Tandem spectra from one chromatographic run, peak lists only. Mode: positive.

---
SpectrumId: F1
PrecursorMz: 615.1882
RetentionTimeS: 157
data:
  301.0740: 175
  337.1048: 999
  338.1064: 106
  407.6864: 40

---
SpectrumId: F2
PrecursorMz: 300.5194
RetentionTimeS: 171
data:
  84.0852: 65
  98.0613: 65
  98.9760: 60
  100.0513: 70
  104.0557: 58
  115.0890: 68
  124.0738: 58
  129.1015: 71
  130.0909: 82
  138.0651: 71
  145.0485: 55
  155.0876: 90
  159.0639: 96
  162.9482: 65
  167.0219: 75
  167.0831: 52
  169.1405: 123
  172.1092: 75
  194.1379: 55
  197.1036: 999
  203.0366: 52
  214.1289: 319
  215.1353: 65
  220.8839: 52
  240.8750: 52
  262.0864: 63
  264.9007: 54
  285.2090: 127

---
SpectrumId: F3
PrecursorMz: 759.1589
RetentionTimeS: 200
data:
  157.1090: 111
  183.1479: 830
  184.1518: 92
  199.0691: 154
  211.1439: 735
  212.1478: 96
  215.1421: 62
  217.0827: 347
  227.1007: 73
  235.0910: 211
  243.1333: 96
  249.0842: 58
  296.1236: 56
  312.1916: 79
  314.1389: 58
  340.1885: 437
  341.1897: 95
  349.1813: 71
  427.2188: 93
  445.2305: 999
  446.2300: 237
  447.2365: 112
  656.3665: 59
  672.8661: 65
  674.9279: 61
  692.7250: 60
  744.7299: 65
  750.3934: 112

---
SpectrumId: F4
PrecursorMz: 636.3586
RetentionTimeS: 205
data:
  110.0720: 722
  169.1335: 255
  183.1475: 727
  208.1059: 191
  209.0916: 226
  211.1473: 168
  252.1073: 350
  294.1811: 436
  315.6886: 179
  363.2054: 191
  379.1701: 436
  392.2284: 468
  393.2149: 258
  415.2574: 223
  420.2287: 999
  420.7269: 556
  434.2513: 147
  448.2263: 362
  468.7613: 204
  489.2836: 147
  525.2915: 179
  525.7951: 204
  526.2964: 171
  588.3488: 413
  589.3483: 231
  627.3486: 299
  627.8499: 255
  632.3557: 248

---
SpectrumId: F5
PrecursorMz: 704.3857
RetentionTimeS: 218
data:
  84.0486: 122
  110.0718: 331
  155.0910: 170
  183.1480: 126
  205.1204: 282
  230.1158: 114
  252.1080: 276
  253.1101: 114
  266.1245: 692
  280.1623: 134
  281.1703: 164
  282.1815: 386
  283.1834: 150
  320.1663: 281
  320.6660: 292
  334.1850: 147
  351.2065: 133
  361.2007: 121
  365.2106: 158
  377.1682: 110
  379.2058: 407
  405.2148: 114
  411.2137: 162
  420.2277: 125
  448.2309: 288
  542.2679: 999
  543.2729: 311
  644.0116: 126

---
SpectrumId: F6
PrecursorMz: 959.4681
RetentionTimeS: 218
data:
  183.1487: 337
  189.1228: 77
  211.1424: 227
  286.1756: 999
  287.1755: 52
  385.2395: 49
  858.4019: 70
  858.9058: 126
  859.4194: 43

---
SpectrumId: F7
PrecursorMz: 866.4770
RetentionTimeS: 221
data:
  136.0735: 139
  169.1327: 297
  183.1467: 240
  211.1406: 147
  233.1270: 264
  252.1144: 170
  261.1221: 252
  282.1822: 139
  298.1776: 321
  360.1963: 251
  361.1899: 132
  379.1728: 133
  408.2234: 161
  415.2541: 629
  426.2295: 148
  443.2307: 211
  448.2303: 157
  461.2491: 221
  571.2847: 210
  589.2954: 437
  659.3544: 140
  659.8575: 159
  729.4080: 154
  730.4048: 165
  764.4166: 208
  862.4821: 171
  863.4817: 141
  866.4763: 999

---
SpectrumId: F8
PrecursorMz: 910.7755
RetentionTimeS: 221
data:
  120.0916: 77
  129.1025: 72
  183.1510: 134
  189.1235: 81
  197.1262: 75
  211.1471: 170
  233.0738: 124
  233.1730: 108
  261.1604: 128
  286.1735: 999
  287.1827: 260
  288.1184: 72
  288.1873: 96
  327.1300: 101
  386.2460: 62
  490.1861: 87
  523.2457: 67
  525.1908: 82
  526.2349: 63
  543.1982: 92
  604.3701: 62
  614.2462: 117
  632.2424: 99
  702.4256: 96
  829.3693: 61
  902.9548: 61
  904.4182: 88
  910.7884: 94

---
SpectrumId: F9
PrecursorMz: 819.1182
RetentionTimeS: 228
data:
  136.0739: 125
  169.1321: 260
  171.1514: 221
  183.1494: 106
  198.1227: 159
  199.1442: 999
  200.1478: 191
  211.1440: 129
  226.1184: 697
  227.1041: 223
  283.1324: 113
  312.2239: 135
  321.1892: 91
  340.1944: 111
  480.3423: 97
  566.3013: 111
  613.3611: 89
  622.0204: 96
  649.3344: 197
  649.6701: 95
  650.0040: 283
  714.7172: 167
  715.0330: 161
  715.6995: 157
  752.7356: 119
  753.0632: 132
  753.4150: 96
  753.7597: 129

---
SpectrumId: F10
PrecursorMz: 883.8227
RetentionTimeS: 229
data:
  136.0761: 365
  169.1338: 999
  183.1487: 487
  197.1271: 482
  199.1795: 679
  205.1190: 609
  211.1437: 651
  227.1739: 376
  230.1136: 418
  252.1076: 506
  280.1656: 735
  282.1807: 513
  298.1755: 418
  341.2160: 443
  365.2016: 377
  448.2295: 669
  540.7924: 415
  572.3270: 524
  572.8297: 409
  589.3175: 316
  615.3522: 307
  658.3704: 358
  729.4005: 713
  730.3998: 309
  744.8990: 364
  753.9081: 422
  804.4371: 599
  862.4715: 514

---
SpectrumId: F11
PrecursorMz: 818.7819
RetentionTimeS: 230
data:
  115.0871: 129
  129.1034: 110
  169.1290: 201
  171.1507: 474
  172.1532: 136
  183.1482: 76
  197.1282: 387
  198.1205: 245
  199.1448: 999
  200.1488: 83
  211.1442: 184
  226.1169: 508
  227.1036: 229
  282.2168: 80
  286.1738: 118
  294.1772: 78
  310.2078: 82
  312.2271: 197
  316.1525: 92
  325.1828: 114
  340.1841: 103
  422.2299: 127
  452.2178: 95
  600.2648: 91
  649.6688: 117
  699.3439: 78
  715.0579: 141
  719.8890: 120

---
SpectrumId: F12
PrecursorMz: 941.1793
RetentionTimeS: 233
data:
  169.0948: 508
  169.1345: 232
  170.1009: 122
  183.0746: 258
  200.1026: 293
  211.1435: 150
  213.1537: 122
  226.1162: 423
  227.1086: 194
  268.1652: 999
  269.1675: 260
  310.2133: 260
  339.2387: 242
  367.2338: 699
  368.2408: 203
  381.2531: 199
  409.2751: 134
  422.2412: 197
  467.2633: 405
  480.3150: 534
  481.3185: 130
  566.3282: 418
  567.3306: 163
  600.2681: 124
  679.4111: 294
  874.4802: 300
  874.8063: 335
  875.1470: 228

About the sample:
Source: Homo sapiens
Instrument: maXis
Sample: material: breast milk; clinical group: healthy; method: positive ESI, C18 RP-UPLC, maXis Impact, 10 uL injection; extract: methanol-water (4:1)
MassIVE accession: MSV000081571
